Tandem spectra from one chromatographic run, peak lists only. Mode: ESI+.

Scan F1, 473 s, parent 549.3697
medium [15-50%]	546.3225,496.2756,432.2998,359.2542,339.2733,291.1536,291.0938,274.1719,273.1518,250.9166
strong [above 50% of base peak]	547.4250,547.3824,345.1981,337.1091,321.1544,309.9516,298.3431,283.2646,270.9107,239.0930,203.1700,187.0690

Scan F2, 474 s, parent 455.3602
medium [15-50%]	453.4508,453.1921,438.3411,437.3278,411.2991,325.2701,267.1175
strong [above 50% of base peak]	453.3279,441.1329,396.3577,359.2549,322.3078,314.2809,276.2419,245.1793,209.2390,188.1596,166.1552,135.1226,111.0395,109.0547

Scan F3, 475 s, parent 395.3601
weak [below 15%]	307.1414,81.0632
medium [15-50%]	393.3575,393.2977,393.2664,380.3135,377.3205,336.3467,329.3067,275.1998,271.1594,256.2223,192.0863,189.1622,165.1679,157.0969,145.1035,139.1481,133.0984,111.0391,95.0491
strong [above 50% of base peak]	395.3640

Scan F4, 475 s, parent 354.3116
weak [below 15%]	352.2173,349.3010,334.7933,334.0945,333.3458,333.2988,314.2904,284.2437,257.2250,257.0276,239.2389,183.0679,146.0961
medium [15-50%]	350.3105,332.2989,317.2099
strong [above 50% of base peak]	331.2989

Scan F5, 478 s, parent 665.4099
medium [15-50%]	556.4031,479.3245,443.3366,423.3528,351.1685,327.2756,237.2194,211.1344,195.1079,191.1420,184.0746,183.1153,107.0798
strong [above 50% of base peak]	663.4406,663.3986,662.4110,425.3877,409.1631,373.2956,233.0610,211.0894,100.1196

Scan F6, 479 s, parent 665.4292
medium [15-50%]	570.4323,477.3661,477.3158,453.3253,409.1768,337.0959,309.1539,277.9666,269.1495,261.1337,203.1645,201.0912,195.0585,184.0705,183.0699,175.1323,151.1165,123.0789
strong [above 50% of base peak]	663.4493,663.3932,629.5058,276.1115

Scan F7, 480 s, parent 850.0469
weak [below 15%]	848.5396,847.5889,709.4483,693.9710,655.9948,636.4270,519.3312,507.3674,503.3403,491.3812,469.3295,435.2205,311.1710,273.1466,137.0542
medium [15-50%]	850.0502,847.5389,808.9862,523.9815,299.1949,171.1029
strong [above 50% of base peak]	807.9981

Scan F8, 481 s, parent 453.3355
weak [below 15%]	183.1150
medium [15-50%]	451.2978,451.2379,327.2234,256.2112,237.1633,229.1860,211.1470,201.1637,197.1350,191.1693,189.1512,177.1570,163.1458,145.0980,141.1255,125.0946,111.0784,111.0406,93.0653
strong [above 50% of base peak]	453.3307,451.3448

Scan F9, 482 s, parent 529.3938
medium [15-50%]	409.3405
strong [above 50% of base peak]	527.3746,509.3607,492.3437,470.3483,451.3721,439.2603,429.1144,391.3558,314.2794,313.2613,263.1903,249.1914,247.1575,211.1306,205.1577,190.1693,189.1732,187.1489,174.0977,171.1135,133.0998

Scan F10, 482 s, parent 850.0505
medium [15-50%]	847.5397,846.5306,809.9765,809.0365,807.9192,675.9977,645.3878,577.4382,567.0252,347.2069,337.1227,328.0039,319.1711,299.2386,292.1395,263.9476,248.9146,207.1144,158.0813,157.0914
strong [above 50% of base peak]	808.0507,807.9783

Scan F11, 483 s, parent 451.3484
medium [15-50%]	449.3451,313.2011,232.2359,229.1969,215.1788,191.1857,188.1290,185.0001,177.1221,177.0847,173.1308,171.1050,163.1467,149.1223,137.1252,115.0386
strong [above 50% of base peak]	391.3372,261.1866,203.1781,202.1547,201.1517,187.1378

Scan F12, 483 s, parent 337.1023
weak [below 15%]	335.2694,335.1977,335.0754,321.3072,303.3069,295.1758,293.2054,263.1767,209.1191,197.1923,181.0792,179.1815,165.1216,111.1180
strong [above 50% of base peak]	337.1002

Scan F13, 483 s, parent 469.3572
medium [15-50%]	467.3950,451.3379,299.2127,267.1815,257.2041,230.2069,221.1872,191.1807,190.1687,189.1627,175.1366,151.0750,145.1054,135.1216,135.0799
strong [above 50% of base peak]	467.3295,451.3803,203.1834,201.1645,188.1560,187.1518,177.1561

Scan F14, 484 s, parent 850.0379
medium [15-50%]	850.0320,847.5505,809.0391,652.3223,625.4006,563.9724,549.4019,533.4127,533.3414,523.9575,506.3267,420.3260,399.2329,377.2325,369.2814,254.2576,229.9079,228.9143,227.1284,170.1281
strong [above 50% of base peak]	808.0251,807.9752

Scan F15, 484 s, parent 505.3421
medium [15-50%]	503.2574,479.9949,458.2152,411.2148,393.3203,388.0092,321.1535,248.8499,205.0836
strong [above 50% of base peak]	503.3324,305.1078,287.2844,269.1845,224.1073,205.1542,177.0910,175.1090,153.0777,149.1343

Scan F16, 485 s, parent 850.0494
weak [below 15%]	847.5480,847.5308,846.5529,525.3817,520.9809,506.3273,365.1105,296.9694,229.9189
medium [15-50%]	848.5264,847.6191,731.4286,675.9818,574.3884,533.3929,474.9208,433.2590,431.9519,359.9574,349.9775
strong [above 50% of base peak]	850.0392,807.9861

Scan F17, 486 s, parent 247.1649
weak [below 15%]	206.2080
medium [15-50%]	189.1156,165.1120,148.0834
strong [above 50% of base peak]	247.1611,124.0839

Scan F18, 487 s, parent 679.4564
weak [below 15%]	676.4695,661.4807,640.0163,491.3042,490.3777,401.2555,365.1323,363.2246,337.1110,252.1969,249.1421,241.1527,211.1568,193.0780,175.1277,163.1398,163.1138,117.0882,101.0539,99.0457
medium [15-50%]	677.4501
strong [above 50% of base peak]	679.4573

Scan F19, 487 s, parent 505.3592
medium [15-50%]	503.2725,463.3589,443.3733,355.2826
strong [above 50% of base peak]	503.3734,503.3175,485.2979,484.2341,477.3634,463.3311,457.3003,447.3304,351.3263,315.2059,273.2537,268.1077,250.1161,249.0909,248.1043,211.1084,203.0294,95.0823

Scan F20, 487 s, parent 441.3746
weak [below 15%]	439.3648,425.3407,423.3741,405.3383,345.2622,327.2559,288.2402,285.2610,264.2037,257.2365,240.2314,233.1801,229.1837,205.1640,162.8480,136.0377,123.1163
medium [15-50%]	267.2298,221.1973,217.2160,185.0977
strong [above 50% of base peak]	441.3778

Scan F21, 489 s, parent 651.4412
weak [below 15%]	649.6032,649.4583,649.4098,505.3527,471.3902,455.3802,445.3591,439.3335,407.3669,397.2357,396.2291,393.3054,365.1320,338.1048,227.1405,183.0967,167.0730,139.1457,137.0992,109.0674
medium [15-50%]	337.1134
strong [above 50% of base peak]	651.4332

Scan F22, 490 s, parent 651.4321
weak [below 15%]	649.4343,509.3564,495.4092,481.3501,439.3162,423.3648,415.2214,397.2441,394.2246,389.2627,374.1911,337.1611,299.1089,247.1321,229.1404,227.1323,202.1747,197.0769,179.0658,125.0290,91.0530
strong [above 50% of base peak]	651.4399

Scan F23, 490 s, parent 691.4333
weak [below 15%]	689.5019,674.6252,653.4557,505.3406,503.3471,481.3399,435.1954,397.2169,387.2530,310.1803,245.0440,227.1293,215.1508,211.0916,209.0801,208.1097,207.1686,205.0900,189.1012,117.0878
medium [15-50%]	689.4526
strong [above 50% of base peak]	691.4399

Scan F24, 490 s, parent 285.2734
weak [below 15%]	283.2250,283.1216,258.1803,243.2387,240.2263,215.1949,201.1780,181.1599,171.0885,121.0925,85.0954
strong [above 50% of base peak]	285.2777

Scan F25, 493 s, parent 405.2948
weak [below 15%]	387.2786,368.2184,347.2123,329.2907,329.1640,233.0740,223.1118,217.1203,157.0893,149.0548
strong [above 50% of base peak]	405.2982

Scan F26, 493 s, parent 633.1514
weak [below 15%]	499.3386,449.3478,421.2180,353.3372,339.2781,321.2277,304.9970,299.0545,271.2151,223.0709,177.0874,170.1263,167.1012,167.0623
medium [15-50%]	631.4113,313.2859,251.1211,237.1486,228.0452,191.1482,175.1155
strong [above 50% of base peak]	633.1477

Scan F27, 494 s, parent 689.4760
medium [15-50%]	687.4088,622.4270,589.8771,533.3735,505.3577,433.2130,397.2174,335.1813,297.1543,289.1453,283.1490,249.1069,239.2322,236.0777,233.1792,227.1203,207.1259,189.1123,171.1016,165.1303
strong [above 50% of base peak]	483.3642,415.2318

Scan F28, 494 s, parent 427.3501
weak [below 15%]	425.4133,425.3790,425.2358,411.3507,409.3222,389.2240,381.2314,267.2647,255.1282,249.2676,202.1146,177.1564,161.0814,131.0718,123.1190,115.0785,111.1187,98.1063,95.0873
medium [15-50%]	125.0615,97.0658
strong [above 50% of base peak]	143.0711

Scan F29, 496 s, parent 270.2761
weak [below 15%]	253.1794,233.1851,228.2170,225.0958,213.1816,179.1697
strong [above 50% of base peak]	270.2778

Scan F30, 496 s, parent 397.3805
medium [15-50%]	395.1620,379.2858,378.2187,316.3038,257.2301,247.1937,199.0707,163.1025,160.1131,159.1138,119.0789,97.0979
strong [above 50% of base peak]	395.3291,313.2883,243.2131,229.1940,215.1831,197.1551,191.0728,189.1615,161.1356,121.1000

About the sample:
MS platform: maXis
Run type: blank
Data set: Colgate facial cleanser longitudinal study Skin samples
